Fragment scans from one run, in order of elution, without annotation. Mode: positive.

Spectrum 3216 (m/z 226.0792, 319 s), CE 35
58.921[9%];61.280[8%];
81.783[9%];114.687[9%];
115.497[10%];123.592[10%];
144.783[11%];172.290[8%];
173.458[100%];220.298[9%];
226.079[23%]

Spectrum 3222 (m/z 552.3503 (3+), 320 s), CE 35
148.656[17%];155.946[19%];
173.456[96%];173.465[74%];
177.112[29%];186.946[20%];
196.853[21%];217.646[20%];
264.231[21%];266.990[20%];
286.319[27%];325.443[24%];
327.307[25%];383.020[24%];
535.455[100%];836.894[25%];
923.843[24%];1117.549[29%]

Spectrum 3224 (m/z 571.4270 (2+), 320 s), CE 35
124.136[23%];133.085[100%];
136.606[22%];147.347[31%];
147.356[49%];147.365[39%];
147.374[26%];173.461[50%];
177.111[47%];181.532[22%];
199.125[33%];267.247[25%];
272.983[27%];280.902[27%];
525.419[28%];660.886[31%];
713.393[27%];897.159[30%]

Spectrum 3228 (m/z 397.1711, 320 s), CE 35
70.065[100%];80.995[31%];
126.921[29%];169.942[27%];
174.013[26%];181.061[32%];
199.107[81%];237.182[28%];
281.979[31%];379.159[34%]

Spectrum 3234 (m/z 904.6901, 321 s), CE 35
117.956[60%];133.085[100%];
147.178[83%];150.034[66%];
213.185[73%];227.963[75%];
258.103[79%];652.895[97%];
830.026[94%]

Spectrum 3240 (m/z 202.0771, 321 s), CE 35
55.169[3%];57.185[4%];
67.727[3%];79.268[3%];
81.070[3%];99.184[3%];
152.063[3%];158.703[3%];
172.570[3%];173.464[9%];
202.077[100%]

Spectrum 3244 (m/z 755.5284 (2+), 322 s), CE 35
131.462[8%];133.085[35%];
173.457[100%];173.467[21%];
187.733[10%];189.368[9%];
213.428[9%];248.848[9%];
312.616[9%];335.658[12%];
392.329[9%];448.395[10%];
508.244[11%];511.610[11%];
575.621[9%];683.592[12%];
1101.077[11%];1282.895[12%]

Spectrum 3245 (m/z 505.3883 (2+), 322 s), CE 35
114.494[5%];129.545[6%];
133.085[39%];137.743[8%];
140.207[6%];156.616[7%];
161.134[6%];173.459[100%];
175.465[8%];177.111[20%];
221.137[13%];221.639[8%];
222.499[9%];337.933[9%];
359.725[8%];362.221[19%];
404.245[8%];626.476[9%]

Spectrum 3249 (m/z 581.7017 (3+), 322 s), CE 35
144.092[8%];169.355[9%];
173.457[100%];173.467[30%];
177.112[14%];213.780[10%];
281.294[11%];282.278[13%];
286.184[9%];307.541[11%];
448.752[9%];488.394[13%];
537.533[14%];928.993[10%];
1475.368[11%];1502.557[12%]

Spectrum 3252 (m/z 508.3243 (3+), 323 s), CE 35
133.085[47%];143.754[11%];
150.754[12%];173.454[17%];
173.463[100%];177.112[34%];
236.524[13%];287.185[12%];
293.878[13%];341.857[14%];
466.070[17%];482.266[18%];
491.429[41%];582.776[16%];
898.870[16%]

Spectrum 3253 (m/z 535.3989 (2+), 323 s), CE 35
133.086[99%];147.341[45%];
147.348[49%];147.358[89%];
147.369[70%];147.378[59%];
173.462[98%];177.112[69%];
178.838[42%];221.137[47%];
232.437[43%];235.971[47%];
267.295[44%];420.971[49%];
446.167[43%];471.795[100%];
672.122[58%];702.489[51%]

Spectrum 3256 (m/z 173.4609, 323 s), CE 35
87.633[30%];104.796[32%];
108.896[29%];112.650[30%];
169.512[31%];173.458[100%]

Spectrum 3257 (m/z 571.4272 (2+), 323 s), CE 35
117.090[15%];124.085[11%];
133.085[78%];136.158[11%];
143.163[10%];151.165[13%];
156.292[10%];173.454[22%];
173.463[100%];177.112[46%];
221.138[21%];242.925[11%];
265.135[12%];289.289[13%];
393.451[13%];461.209[12%];
596.713[12%];1093.063[14%]

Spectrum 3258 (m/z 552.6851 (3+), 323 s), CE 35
158.739[15%];171.067[18%];
173.311[17%];173.455[59%];
173.465[59%];177.111[48%];
181.212[17%];195.291[19%];
199.101[17%];221.138[33%];
260.579[17%];299.840[22%];
535.455[100%];560.079[19%];
777.202[21%];1013.600[22%];
1390.488[26%]

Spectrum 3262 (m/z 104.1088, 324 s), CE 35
58.065[15%];59.073[3%];
60.080[49%];104.106[100%]

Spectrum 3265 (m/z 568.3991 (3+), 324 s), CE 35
147.327[30%];147.335[36%];
147.344[30%];147.354[44%];
147.363[46%];169.907[30%];
173.459[81%];177.111[44%];
232.059[32%];289.443[29%];
336.652[30%];431.147[29%];
465.069[36%];551.449[100%];
727.582[31%];919.563[31%];
1043.511[31%];1475.287[36%]

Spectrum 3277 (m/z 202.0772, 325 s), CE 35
55.924[3%];62.931[3%];
154.178[3%];168.122[4%];
202.077[100%]

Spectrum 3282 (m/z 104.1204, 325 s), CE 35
58.065[39%];59.073[7%];
60.080[100%]

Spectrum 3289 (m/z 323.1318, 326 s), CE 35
79.937[11%];80.025[12%];
87.033[12%];125.835[14%];
130.093[12%];205.987[17%];
323.131[100%]

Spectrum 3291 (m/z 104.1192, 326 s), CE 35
58.065[48%];59.073[8%];
60.080[100%]

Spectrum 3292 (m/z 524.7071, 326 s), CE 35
73.028[27%];87.943[27%];
89.059[100%];133.085[76%];
149.178[26%];177.111[28%];
207.794[28%];299.883[26%]

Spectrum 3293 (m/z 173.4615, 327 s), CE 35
64.897[83%];66.972[95%];
83.002[94%];88.011[91%];
138.070[100%]

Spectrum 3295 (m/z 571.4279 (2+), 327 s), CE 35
133.085[100%];147.347[26%];
147.357[36%];147.366[29%];
147.377[19%];155.099[18%];
173.460[43%];177.111[36%];
221.289[23%];231.903[18%];
234.746[19%];289.103[18%];
289.977[22%];596.917[22%];
705.087[20%];783.230[20%];
1007.999[21%];1129.569[24%]

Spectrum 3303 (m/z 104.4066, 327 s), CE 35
58.065[34%];59.073[7%];
60.080[100%]

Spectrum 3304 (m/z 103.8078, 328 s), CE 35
58.065[23%];59.073[5%];
60.080[100%]

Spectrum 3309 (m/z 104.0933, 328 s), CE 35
58.065[29%];59.073[5%];
60.080[100%]

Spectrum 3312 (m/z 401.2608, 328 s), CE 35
86.931[74%];89.059[100%];
290.835[76%];346.263[75%]

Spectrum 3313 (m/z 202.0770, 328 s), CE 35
54.068[3%];102.917[3%];
188.979[3%];202.077[100%]

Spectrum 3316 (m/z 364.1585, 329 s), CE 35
109.004[5%];151.096[6%];
160.171[5%];346.147[7%];
364.158[100%]

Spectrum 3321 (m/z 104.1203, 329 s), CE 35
58.065[25%];59.073[6%];
60.080[100%]

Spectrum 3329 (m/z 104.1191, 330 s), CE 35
58.065[29%];59.073[6%];
60.080[100%]

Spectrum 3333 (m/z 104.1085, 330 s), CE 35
58.065[15%];59.073[3%];
60.080[57%];104.106[100%]

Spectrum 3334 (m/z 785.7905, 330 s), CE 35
91.943[47%];98.117[51%];
106.035[51%];155.066[62%];
159.076[68%];159.151[68%];
175.983[65%];327.091[100%];
358.184[81%];364.240[71%];
536.936[81%]

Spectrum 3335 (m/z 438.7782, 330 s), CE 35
89.059[41%];133.085[30%];
150.084[32%];192.067[29%];
239.148[100%];317.285[28%];
321.760[29%]

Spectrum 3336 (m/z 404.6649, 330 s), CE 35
118.081[97%];181.068[100%];
260.036[95%];301.989[93%]

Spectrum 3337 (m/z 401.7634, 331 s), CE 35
86.010[85%];89.059[100%];
133.085[97%];300.311[83%];
394.080[78%]

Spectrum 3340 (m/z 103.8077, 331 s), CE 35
58.065[27%];59.073[7%];
60.080[100%]

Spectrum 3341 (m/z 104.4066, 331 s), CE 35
58.065[30%];59.073[7%];
60.080[100%]

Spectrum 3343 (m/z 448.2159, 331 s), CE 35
86.927[5%];109.910[7%];
114.131[6%];133.139[5%];
200.084[5%];268.870[6%];
343.711[5%];401.296[5%];
403.195[11%];448.216[100%]

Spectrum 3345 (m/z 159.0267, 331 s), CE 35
72.048[100%];100.880[87%];
118.838[83%];120.855[91%];
127.131[98%]

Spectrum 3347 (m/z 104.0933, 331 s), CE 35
58.065[29%];59.073[7%];
60.080[100%]

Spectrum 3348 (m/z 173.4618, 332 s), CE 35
61.937[93%];67.035[85%];
75.022[100%];92.863[95%];
97.065[80%];104.030[83%];
144.839[87%];154.937[85%]

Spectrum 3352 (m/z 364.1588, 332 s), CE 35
71.892[3%];120.080[4%];
244.772[3%];251.821[3%];
268.781[3%];319.138[3%];
346.147[9%];364.158[100%]

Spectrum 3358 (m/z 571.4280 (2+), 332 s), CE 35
133.085[100%];135.398[13%];
149.346[13%];173.455[51%];
173.465[25%];177.112[38%];
177.593[17%];207.999[17%];
229.284[18%];233.815[16%];
265.168[17%];280.624[15%];
504.979[20%];651.693[21%];
701.242[19%];713.169[19%];
830.978[22%];993.752[24%]

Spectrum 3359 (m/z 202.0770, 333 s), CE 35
55.024[5%];55.073[3%];
61.027[3%];130.027[3%];
202.077[100%]

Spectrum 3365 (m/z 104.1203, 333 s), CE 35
58.065[42%];59.073[7%];
60.080[100%]

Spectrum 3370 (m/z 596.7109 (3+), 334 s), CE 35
162.250[10%];173.457[100%];
173.466[38%];177.111[30%];
183.884[10%];206.155[11%];
212.724[11%];219.304[11%];
233.917[12%];257.171[15%];
293.070[15%];299.959[12%];
471.341[15%];533.306[13%];
579.480[39%];743.529[16%];
1531.194[15%];1531.448[17%]

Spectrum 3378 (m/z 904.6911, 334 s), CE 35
133.085[100%];134.140[57%];
181.135[66%];205.201[79%];
228.831[88%];244.239[74%];
289.028[76%];295.162[77%];
339.677[96%];514.381[93%];
620.014[88%]

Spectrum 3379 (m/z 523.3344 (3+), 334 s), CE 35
133.085[100%];147.329[38%];
147.337[38%];147.347[38%];
147.355[65%];147.364[50%];
147.374[43%];147.382[33%];
173.458[68%];177.111[50%];
221.137[33%];221.639[36%];
324.929[35%];328.563[33%];
472.349[33%];543.894[33%];
544.286[37%];1255.081[32%]

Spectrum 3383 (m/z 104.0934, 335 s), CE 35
58.065[24%];59.073[6%];
60.080[100%]

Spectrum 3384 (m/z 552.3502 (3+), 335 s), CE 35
169.276[33%];173.455[70%];
173.464[100%];173.838[30%];
177.112[46%];228.419[26%];
237.968[28%];275.480[30%];
285.848[31%];535.454[95%]

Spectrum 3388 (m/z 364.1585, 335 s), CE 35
89.059[5%];108.091[5%];
120.080[9%];139.079[6%];
141.068[5%];364.158[100%]

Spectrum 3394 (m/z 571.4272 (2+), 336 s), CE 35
107.453[8%];117.091[13%];
124.178[9%];127.846[9%];
132.757[8%];133.085[64%];
134.088[10%];173.453[15%];
173.462[100%];174.932[11%];
177.111[39%];195.576[11%];
196.770[10%];207.351[10%];
211.071[10%];231.036[11%];
428.761[14%];1069.671[14%]

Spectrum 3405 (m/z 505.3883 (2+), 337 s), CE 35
119.462[8%];122.641[11%];
133.085[68%];135.139[10%];
150.461[9%];173.454[28%];
173.463[100%];177.111[26%];
207.457[11%];211.044[10%];
217.529[10%];221.138[30%];
221.792[10%];362.222[28%];
523.936[12%];663.710[15%];
831.233[13%];871.464[14%]

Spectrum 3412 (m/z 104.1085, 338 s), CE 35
58.065[16%];59.073[3%];
60.080[48%];104.106[100%]

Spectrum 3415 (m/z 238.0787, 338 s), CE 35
60.211[12%];60.304[14%];
67.686[13%];71.356[13%];
72.484[14%];94.230[15%];
125.180[18%];134.735[17%];
147.339[22%];147.348[26%];
147.358[42%];147.366[27%];
173.460[45%];181.159[14%];
187.069[16%];238.079[100%]

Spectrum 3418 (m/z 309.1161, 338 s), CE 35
59.049[27%];223.050[8%];
249.203[7%];265.126[9%];
309.116[100%]

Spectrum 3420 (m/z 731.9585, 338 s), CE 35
87.044[49%];89.060[100%];
130.831[20%];133.086[78%];
177.113[34%];379.700[20%];
479.304[20%]

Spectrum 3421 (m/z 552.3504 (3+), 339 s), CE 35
147.333[28%];147.343[33%];
147.351[31%];147.360[47%];
147.369[48%];147.378[31%];
173.456[34%];173.463[39%];
177.111[88%];199.125[35%];
301.232[33%];312.499[28%];
438.626[28%];535.455[100%];
656.139[33%];692.218[29%];
722.971[30%];877.477[29%]

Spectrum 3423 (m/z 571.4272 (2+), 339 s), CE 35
113.357[8%];117.091[9%];
130.406[8%];133.085[63%];
134.088[11%];156.801[8%];
166.529[8%];171.963[8%];
173.164[9%];173.460[100%];
177.111[36%];182.808[9%];
197.334[9%];210.076[9%];
221.137[17%];221.638[15%];
256.383[11%];820.751[13%]

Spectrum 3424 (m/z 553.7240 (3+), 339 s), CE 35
172.196[10%];173.461[100%];
175.561[9%];177.112[24%];
213.603[12%];221.138[12%];
309.595[11%];326.076[11%];
371.101[13%];372.858[12%];
1585.512[12%]

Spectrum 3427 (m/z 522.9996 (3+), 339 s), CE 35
133.085[100%];142.306[18%];
147.343[23%];147.353[46%];
147.361[47%];147.371[34%];
147.379[27%];157.325[20%];
173.456[38%];173.463[33%];
177.111[54%];187.010[23%];
221.138[23%];277.300[23%];
317.670[27%];385.288[28%];
404.101[29%]

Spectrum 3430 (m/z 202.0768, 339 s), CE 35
62.060[4%];97.112[3%];
102.091[3%];202.077[100%]

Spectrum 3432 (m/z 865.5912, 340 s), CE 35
109.894[53%];113.108[53%];
135.067[54%];141.827[56%];
143.115[56%];144.170[57%];
162.172[52%];177.111[83%];
207.051[64%];236.157[66%];
263.322[80%];266.086[64%];
282.744[87%];283.909[68%];
297.939[74%];317.762[73%];
784.029[75%];817.433[100%]

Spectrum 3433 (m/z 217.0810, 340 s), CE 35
55.018[63%];55.054[32%];
56.049[33%];74.023[39%];
76.039[34%];98.059[100%];
127.086[52%];135.912[27%];
155.070[34%];171.109[27%]

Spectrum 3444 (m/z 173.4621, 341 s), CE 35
51.065[41%];51.954[50%];
71.049[67%];84.919[40%];
89.870[42%];95.049[45%];
113.059[100%];116.115[45%];
124.109[43%]

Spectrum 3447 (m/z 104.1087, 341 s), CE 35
58.065[16%];59.073[3%];
60.080[53%];104.106[100%]

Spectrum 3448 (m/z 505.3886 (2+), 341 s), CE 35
117.090[17%];133.085[100%];
173.442[19%];173.452[24%];
173.463[98%];174.163[15%];
177.111[56%];180.554[14%];
199.124[16%];224.028[19%];
317.921[16%];329.707[18%];
352.057[17%];362.221[27%];
499.242[15%];503.307[19%];
544.308[20%];875.357[18%]

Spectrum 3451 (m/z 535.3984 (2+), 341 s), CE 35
133.085[100%];147.339[45%];
147.349[50%];147.358[78%];
147.368[57%];147.389[36%];
162.351[37%];173.455[36%];
173.463[79%];173.502[34%];
197.760[33%];221.137[47%];
258.766[39%];326.304[42%];
530.238[41%];684.159[45%];
856.913[46%];951.315[54%]

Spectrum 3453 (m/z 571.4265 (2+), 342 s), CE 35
116.083[6%];131.851[6%];
133.085[36%];133.833[6%];
152.580[6%];166.562[7%];
167.482[7%];173.459[100%];
177.111[20%];203.773[8%];
244.547[7%];251.663[9%];
380.806[8%];501.764[12%];
532.222[8%];737.179[8%];
937.962[8%];1096.908[8%]

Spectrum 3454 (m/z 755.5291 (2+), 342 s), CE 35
133.085[29%];139.998[6%];
143.752[7%];173.453[23%];
173.463[100%];177.112[17%];
197.978[7%];244.656[9%];
296.071[8%];399.240[8%];
485.705[9%];509.699[9%];
747.506[10%]

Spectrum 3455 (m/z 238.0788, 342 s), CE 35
65.992[20%];160.993[24%];
166.848[21%];168.187[23%];
178.899[30%];179.049[23%];
204.885[21%];238.079[100%]

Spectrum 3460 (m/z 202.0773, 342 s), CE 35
56.975[3%];82.096[3%];
87.947[3%];170.043[3%];
202.077[100%]

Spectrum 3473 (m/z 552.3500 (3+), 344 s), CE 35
169.323[14%];173.455[95%];
173.465[92%];177.112[38%];
187.415[14%];189.527[15%];
221.137[44%];255.120[14%];
277.770[16%];290.231[15%];
426.386[16%];485.211[16%];
535.455[100%];548.326[17%];
596.557[18%];895.690[16%];
1052.473[20%];1525.015[16%]

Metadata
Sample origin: Homo sapiens
Acquired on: Obitrap ID-X Tribrid
This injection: clinical group: deceased body donor; method: HILIC, positive ESI, metabolomics; decomposition stage: Fresh; time: 2-10 days (fresh, pre-placement); material: tibial bone
Dataset: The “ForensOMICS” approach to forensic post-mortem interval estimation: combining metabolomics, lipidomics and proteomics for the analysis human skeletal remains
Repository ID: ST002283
